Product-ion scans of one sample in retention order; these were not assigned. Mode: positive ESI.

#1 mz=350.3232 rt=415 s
strong (>30%): 151.0951 333.2968
medium (5-30%): 89.0630 133.0854 151.0447 180.1404 220.0945 333.2390 334.3045 348.2641

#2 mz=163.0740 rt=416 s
strong (>30%): 163.0731
medium (5-30%): 105.0306 107.0704

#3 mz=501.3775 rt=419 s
strong (>30%): 499.3761 501.3754
weak (<5%): 115.0776 175.1357 233.1252 237.1138 237.1595 261.1038 293.1328 498.2876

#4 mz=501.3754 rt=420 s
strong (>30%): 501.3742
medium (5-30%): 499.3813
weak (<5%): 91.0547 115.0774 177.1150 233.0729 261.1071 269.1486 482.3995 499.2384

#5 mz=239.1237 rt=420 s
strong (>30%): 163.0746
medium (5-30%): 105.0339 133.0874 163.0184 163.0511 164.0792 223.2004
weak (<5%): 235.7872

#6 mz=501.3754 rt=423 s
strong (>30%): 501.3720
medium (5-30%): 499.3704
weak (<5%): 177.1080 181.1268 261.0817 261.1073 365.1331 387.2830 482.3880 498.3997

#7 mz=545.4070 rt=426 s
strong (>30%): 337.0988
medium (5-30%): 117.0899 233.0730 233.1787 244.1481 338.0699 338.1060 429.2761 542.3312 543.3896

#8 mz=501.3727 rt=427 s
strong (>30%): 499.3702 501.3759
medium (5-30%): 261.1086
weak (<5%): 115.0670 155.0904 172.0716 173.0979 265.1075 413.2213 483.2394

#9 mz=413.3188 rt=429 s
strong (>30%): 413.3210
medium (5-30%): 411.3627
weak (<5%): 168.0681 229.1981 253.1845 269.1830 287.2343 331.2289 353.1905 411.2976

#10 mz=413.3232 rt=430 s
strong (>30%): 413.3227
medium (5-30%): 111.1157 155.1048 204.1613 267.1180 275.2801 341.1971 411.0799 411.3690
weak (<5%): 268.1318

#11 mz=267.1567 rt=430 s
strong (>30%): 267.1539
medium (5-30%): 208.2306 231.2057 249.2291
weak (<5%): 231.1825 233.2160

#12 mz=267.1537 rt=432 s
strong (>30%): 267.1568
medium (5-30%): 149.1141 169.1300 209.0666 245.1101 249.2608 250.1551 251.1945

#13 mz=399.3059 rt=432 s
strong (>30%): 399.3050
medium (5-30%): 162.0989 329.1778 337.1060 379.3022 397.2535 397.3094 397.3750
weak (<5%): 149.1102 383.3335

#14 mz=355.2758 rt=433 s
strong (>30%): 355.2751
medium (5-30%): 184.1322 189.1163 331.2516 332.2985 353.2302 353.2939
weak (<5%): 313.3013 331.2857 336.2206

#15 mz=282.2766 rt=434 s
strong (>30%): 282.2729
medium (5-30%): 93.0699 121.1058 123.1064 139.1467 169.1572 186.1658 199.1607 265.2484 273.0370

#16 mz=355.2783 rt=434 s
strong (>30%): 355.2811
medium (5-30%): 117.0696 331.3015 353.2195 353.2650
weak (<5%): 155.0750 158.9897 177.0853 333.3044 338.3264

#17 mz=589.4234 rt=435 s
strong (>30%): 411.3637 589.4272
medium (5-30%): 412.3524 587.3123
weak (<5%): 263.2390 318.1756 393.3317 393.3591 413.3524 429.3868

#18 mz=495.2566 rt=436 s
strong (>30%): 495.2546
medium (5-30%): 133.0851 439.1864 439.2160 479.3738
weak (<5%): 101.0598 110.1044 261.0969 475.3330 493.3372

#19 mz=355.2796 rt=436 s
strong (>30%): 355.2848
medium (5-30%): 79.0203 97.1030 149.0930 153.1146 301.2684 331.2874 332.3020 335.2921 339.2559

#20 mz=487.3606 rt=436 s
strong (>30%): 487.3593
medium (5-30%): 118.0839 125.0980 184.9992 233.1477 297.1292 337.0922 485.2803 485.3430 485.4000

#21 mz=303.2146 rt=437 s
strong (>30%): 107.0676 125.0908 145.0881 146.0878 163.1010 179.0951 201.1537 233.0491
medium (5-30%): 89.0145 247.1503

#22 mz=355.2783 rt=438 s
strong (>30%): 355.2776
medium (5-30%): 97.1087 121.0992 151.0759 265.2206 319.2951 331.3332 333.2793 333.3132 353.1330

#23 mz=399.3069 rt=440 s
strong (>30%): 399.3038
medium (5-30%): 99.0773 105.0770 164.1488 223.1172 255.1680 369.0551 383.3234 397.2427 397.3167

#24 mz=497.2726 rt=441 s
strong (>30%): 497.2747
medium (5-30%): 261.1077 441.2186 495.2574
weak (<5%): 247.1696 385.1385 385.1649 441.1679 442.2243 495.2151

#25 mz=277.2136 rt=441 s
strong (>30%): 130.0531 149.0218 183.1424 191.0808 197.1591 215.1850 222.1015 259.2329 260.2083
medium (5-30%): 95.0908

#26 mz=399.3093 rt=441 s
strong (>30%): 399.3137
medium (5-30%): 81.0756 121.1041 163.0724 259.2102 318.2385 341.2860 370.2059 397.2336 397.3227

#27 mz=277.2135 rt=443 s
strong (>30%): 119.0916 153.1237 177.1162 178.1665 179.1457 217.0773 233.1157 249.2245 275.2844
medium (5-30%): 258.1440

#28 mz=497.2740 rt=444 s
strong (>30%): 497.2704
medium (5-30%): 175.0983 227.1290 241.1030 261.0957 277.1926 295.2268 381.2784 495.2471 495.3540

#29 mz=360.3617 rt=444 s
strong (>30%): 163.0713 360.3615
medium (5-30%): 95.0825 113.0875 135.1212 164.0678 268.2846 269.2957 271.2542 284.2473

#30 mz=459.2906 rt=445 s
strong (>30%): 199.0243 217.0312 273.0897 329.1563
medium (5-30%): 107.0851 127.0387 200.0186 330.1635 385.2232 457.3438

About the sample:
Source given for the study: environmental samples
Acquired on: maXis
Run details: material: soil swab near human cadaver; setting: temperate forest facility; method: reverse phase C18, positive ESI, maXis II; treatment: cadaver decomposition
Dataset: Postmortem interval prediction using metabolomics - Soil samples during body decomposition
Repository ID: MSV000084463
